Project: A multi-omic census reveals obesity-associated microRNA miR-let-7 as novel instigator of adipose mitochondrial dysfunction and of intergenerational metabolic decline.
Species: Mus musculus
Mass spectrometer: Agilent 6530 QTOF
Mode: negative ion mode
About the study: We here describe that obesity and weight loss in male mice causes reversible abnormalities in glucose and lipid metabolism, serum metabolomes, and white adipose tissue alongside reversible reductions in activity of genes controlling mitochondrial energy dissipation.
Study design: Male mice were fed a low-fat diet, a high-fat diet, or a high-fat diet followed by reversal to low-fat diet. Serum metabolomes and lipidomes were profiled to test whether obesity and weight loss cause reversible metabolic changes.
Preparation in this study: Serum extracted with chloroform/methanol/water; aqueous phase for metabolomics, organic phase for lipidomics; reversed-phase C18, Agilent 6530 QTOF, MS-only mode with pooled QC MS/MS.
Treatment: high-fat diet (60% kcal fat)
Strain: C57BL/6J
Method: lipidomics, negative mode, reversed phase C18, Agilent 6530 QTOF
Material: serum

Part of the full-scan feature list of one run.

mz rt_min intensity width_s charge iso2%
329.251 3.01 4.8e4 4 1 5
411.253 3.01 1.0e4 4 1 -
495.228 3.01 8.7e3 5 1 7
353.212 3.01 7.1e3 4 1 -
779.466 3.01 5.6e3 4 1 18
255.236 3.02 1.2e6 5 1 2
337.239 3.02 2.0e5 5 1 -
419.241 3.02 7.2e4 5 1 5
501.243 3.02 2.4e4 5 1 6
533.457 3.02 2.2e4 4 1 7
615.459 3.02 2.1e4 4 1 11
697.461 3.02 1.1e4 4 1 13
413.225 3.02 1.0e4 5 1 -
583.247 3.02 1.0e4 5 1 -
391.210 3.02 6.1e3 7 1 -
659.232 3.02 4.3e3 6 - -
691.446 3.02 4.0e3 4 1 19
773.450 3.02 3.9e3 4 1 -
577.230 3.03 6.0e3 5 1 -
367.249 3.03 4.0e3 6 - -
119.039 3.06 2.0e5 8 1 -
305.251 3.08 5.5e4 5 1 3
387.254 3.08 8.5e3 5 1 -
445.202 3.09 1.1e4 18 - -
537.380 3.12 6.8e3 6 1 -
329.251 3.16 3.1e4 5 1 4
411.254 3.16 6.8e3 5 1 11
366.232 3.20 8.3e3 6 1 -
339.212 3.20 4.4e3 5 - -
281.252 3.21 2.2e6 5 1 3
363.254 3.21 3.5e5 5 1 4
445.256 3.21 1.0e5 5 1 5
585.488 3.21 5.4e4 4 1 10
439.240 3.21 1.2e4 5 1 -
609.262 3.21 9.8e3 6 1 11
521.242 3.21 9.0e3 6 1 -
743.475 3.21 6.0e3 4 1 16
825.481 3.21 4.9e3 4 1 20
661.471 3.21 4.0e3 4 1 22
907.482 3.21 3.9e3 5 1 19
